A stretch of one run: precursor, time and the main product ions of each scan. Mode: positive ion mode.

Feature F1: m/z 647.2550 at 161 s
m/e | relative abundance
91.057 | 735
136.080 | 708
137.065 | 682
177.052 | 929
285.094 | 867
472.302 | 797
473.322 | 832
622.033 | 717
645.226 | 1000

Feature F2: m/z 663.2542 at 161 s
m/e | relative abundance
131.089 | 250
175.129 | 250
177.059 | 432
239.114 | 250
255.201 | 321
326.192 | 257
428.166 | 273
484.179 | 380
602.022 | 997
622.037 | 1000
623.035 | 279

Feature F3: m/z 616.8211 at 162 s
m/e | relative abundance
145.110 | 172
157.017 | 157
160.119 | 141
161.133 | 362
165.054 | 145
173.122 | 263
177.055 | 1000
255.217 | 246
339.113 | 233
393.976 | 152
416.353 | 524
417.357 | 268
475.990 | 230
477.988 | 153
540.014 | 683
558.018 | 296
579.412 | 155
608.303 | 166

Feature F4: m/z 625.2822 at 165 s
m/e | relative abundance
393.973 | 46
477.991 | 64
540.006 | 155
541.010 | 44
558.019 | 61
622.029 | 1000
623.032 | 335

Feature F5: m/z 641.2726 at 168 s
m/e | relative abundance
121.065 | 57
137.056 | 57
201.054 | 101
265.084 | 71
293.082 | 170
294.083 | 48
297.110 | 52
307.097 | 310
308.107 | 52
323.093 | 54
325.108 | 1000
326.111 | 165
351.086 | 459
352.091 | 117
380.108 | 62
460.177 | 71
462.192 | 73
602.021 | 93

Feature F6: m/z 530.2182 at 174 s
m/e | relative abundance
136.919 | 111
154.931 | 113
172.943 | 121
190.923 | 57
190.953 | 391
195.958 | 74
208.964 | 193
213.968 | 279
231.986 | 77
345.174 | 186
346.177 | 58
363.182 | 169
407.123 | 155
425.130 | 284
443.142 | 1000
444.142 | 272
445.148 | 70
461.154 | 92

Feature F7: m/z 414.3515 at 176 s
m/e | relative abundance
112.072 | 415
126.127 | 590
145.023 | 509
147.112 | 410
161.073 | 392
161.128 | 482
173.133 | 392
209.079 | 762
251.082 | 410
253.182 | 603
269.078 | 387
273.218 | 680
283.118 | 356
367.181 | 518
398.348 | 1000

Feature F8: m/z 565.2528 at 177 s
m/e | relative abundance
147.043 | 106
247.086 | 43
249.058 | 44
263.075 | 218
265.077 | 42
266.094 | 48
282.112 | 132
291.066 | 1000
292.069 | 138
319.119 | 40
428.149 | 102

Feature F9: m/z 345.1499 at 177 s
m/e | relative abundance
165.069 | 222
166.077 | 665
167.081 | 74
193.076 | 50
201.046 | 1000
202.050 | 160
203.043 | 256

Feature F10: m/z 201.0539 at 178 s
m/e | relative abundance
165.069 | 1000
166.078 | 387
167.079 | 117

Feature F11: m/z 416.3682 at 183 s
m/e | relative abundance
139.010 | 152
139.104 | 147
145.102 | 173
149.963 | 160
159.117 | 239
161.131 | 1000
162.134 | 301
163.078 | 272
170.987 | 163
199.033 | 209
209.083 | 167
255.208 | 667
273.225 | 840
333.267 | 173
337.200 | 175
386.027 | 160
398.343 | 381
399.341 | 367

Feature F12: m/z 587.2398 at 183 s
m/e | relative abundance
104.058 | 206
155.065 | 259
311.191 | 197
331.177 | 179
348.206 | 299
371.971 | 206
476.005 | 257
558.013 | 1000
559.020 | 252

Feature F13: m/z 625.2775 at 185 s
m/e | relative abundance
393.971 | 44
477.991 | 62
540.008 | 145
541.013 | 41
558.018 | 53
622.031 | 1000
623.034 | 336

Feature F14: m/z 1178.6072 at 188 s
m/e | relative abundance
126.053 | 235
129.103 | 73
138.054 | 193
144.064 | 228
161.089 | 111
167.036 | 126
186.076 | 316
189.088 | 136
197.045 | 123
204.086 | 388
217.083 | 282
256.086 | 160
274.093 | 1000
275.096 | 197
288.122 | 149
292.106 | 166
293.114 | 79
1097.599 | 84

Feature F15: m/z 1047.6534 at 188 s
m/e | relative abundance
126.054 | 187
129.100 | 98
138.054 | 164
167.030 | 132
171.110 | 101
186.076 | 420
187.073 | 105
189.087 | 335
196.061 | 119
201.123 | 145
204.088 | 316
217.085 | 453
256.082 | 116
274.093 | 1000
275.094 | 198
288.123 | 107
292.104 | 250
316.113 | 123

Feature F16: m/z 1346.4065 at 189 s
m/e | relative abundance
120.078 | 79
126.053 | 139
129.104 | 72
138.055 | 135
144.063 | 132
168.066 | 105
186.076 | 392
197.049 | 102
204.087 | 675
205.088 | 108
217.084 | 160
274.094 | 1000
275.097 | 106
288.115 | 128
292.105 | 265
293.107 | 85
366.139 | 126
1098.595 | 73

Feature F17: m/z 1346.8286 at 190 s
m/e | relative abundance
126.055 | 84
136.073 | 71
138.051 | 153
144.064 | 241
168.066 | 140
186.075 | 232
189.089 | 88
197.044 | 151
204.086 | 508
205.089 | 106
217.082 | 112
256.080 | 131
274.092 | 1000
275.096 | 109
292.103 | 433
417.157 | 84
1097.603 | 98
1098.574 | 76

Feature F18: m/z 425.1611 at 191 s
m/e | relative abundance
121.068 | 45
148.047 | 46
158.991 | 60
189.055 | 41
209.114 | 107
224.069 | 1000
225.072 | 172
247.088 | 58
271.104 | 41

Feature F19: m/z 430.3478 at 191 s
m/e | relative abundance
84.079 | 45
112.076 | 160
161.132 | 71
271.205 | 120
412.320 | 1000
413.323 | 332

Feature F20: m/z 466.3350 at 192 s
m/e | relative abundance
107.084 | 261
133.101 | 215
145.100 | 183
158.082 | 253
159.116 | 214
185.133 | 193
189.129 | 206
199.148 | 496
209.133 | 475
213.164 | 417
225.163 | 165
227.142 | 612
241.156 | 202
319.238 | 448
337.255 | 1000
338.252 | 201
412.284 | 912
413.291 | 234

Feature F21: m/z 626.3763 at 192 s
m/e | relative abundance
339.267 | 75
414.300 | 252
415.304 | 53
478.995 | 48
541.008 | 129
542.011 | 53
559.022 | 60
622.029 | 55
623.032 | 1000
624.035 | 367

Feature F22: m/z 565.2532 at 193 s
m/e | relative abundance
121.064 | 124
122.066 | 47
147.044 | 71
171.045 | 63
219.078 | 65
223.074 | 80
237.089 | 129
247.076 | 289
248.079 | 52
263.072 | 245
265.086 | 1000
266.090 | 172
291.065 | 583
292.065 | 61
356.292 | 44
402.168 | 126

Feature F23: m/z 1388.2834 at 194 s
m/e | relative abundance
126.054 | 64
129.101 | 74
144.067 | 68
167.037 | 159
186.078 | 232
187.070 | 81
197.044 | 140
204.087 | 390
215.054 | 73
217.081 | 140
256.084 | 124
274.093 | 1000
275.099 | 110
292.105 | 386
366.140 | 88
647.263 | 84
1346.639 | 74
1373.664 | 72

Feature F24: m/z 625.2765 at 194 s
m/e | relative abundance
201.054 | 42
265.086 | 40
293.081 | 84
307.097 | 124
325.107 | 351
326.111 | 74
351.087 | 216
352.091 | 46
393.971 | 40
462.190 | 47
477.990 | 62
540.006 | 166
558.018 | 58
622.029 | 1000
623.032 | 323

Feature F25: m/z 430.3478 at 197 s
m/e | relative abundance
91.057 | 105
93.072 | 79
107.083 | 86
121.098 | 126
124.110 | 62
126.125 | 114
145.098 | 66
151.110 | 58
159.112 | 82
161.131 | 113
173.133 | 86
174.143 | 59
251.183 | 79
287.199 | 1000
288.205 | 268
412.320 | 698
413.323 | 321
414.306 | 96

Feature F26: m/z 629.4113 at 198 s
m/e | relative abundance
145.109 | 67
175.151 | 66
176.042 | 67
199.152 | 106
308.067 | 109
309.070 | 129
310.073 | 79
325.110 | 92
326.113 | 75
339.261 | 97
351.082 | 91
352.091 | 148
353.087 | 85
381.273 | 122
381.318 | 1000
382.319 | 210
399.326 | 313
400.337 | 65

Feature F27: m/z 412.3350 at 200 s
m/e | relative abundance
107.088 | 170
109.100 | 209
133.103 | 189
145.102 | 182
147.116 | 295
157.105 | 438
161.135 | 318
162.133 | 175
173.130 | 247
175.111 | 189
253.196 | 1000
269.192 | 800
270.198 | 267
271.208 | 547
331.229 | 159
394.311 | 349
395.307 | 222
396.329 | 669

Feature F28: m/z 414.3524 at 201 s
m/e | relative abundance
121.101 | 154
126.127 | 151
133.102 | 109
145.099 | 89
147.115 | 209
157.102 | 288
159.116 | 119
171.116 | 103
175.111 | 150
197.132 | 105
253.195 | 1000
254.197 | 192
271.205 | 686
272.207 | 164
394.314 | 91
396.325 | 957
397.327 | 284
412.321 | 185

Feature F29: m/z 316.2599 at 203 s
m/e | relative abundance
85.027 | 1000
129.081 | 68
144.103 | 276
145.097 | 46
155.145 | 130
156.143 | 69
157.106 | 42
257.175 | 299
258.176 | 51

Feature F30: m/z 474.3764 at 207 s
m/e | relative abundance
131.082 | 52
149.094 | 166
161.131 | 218
162.131 | 106
163.112 | 121
255.212 | 191
273.220 | 942
274.224 | 187
357.285 | 55
385.310 | 220
386.309 | 53
396.324 | 151
397.328 | 83
414.338 | 1000
415.341 | 256
416.345 | 51
456.350 | 114

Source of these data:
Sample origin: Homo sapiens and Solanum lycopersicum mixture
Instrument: maXis
Serum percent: 50
Material: mixture of human serum (NIST SRM 1950), human fecal extracts and tomato seedling extract
Extract: 70/30 methanol/water, SPE Oasis HLB
Project: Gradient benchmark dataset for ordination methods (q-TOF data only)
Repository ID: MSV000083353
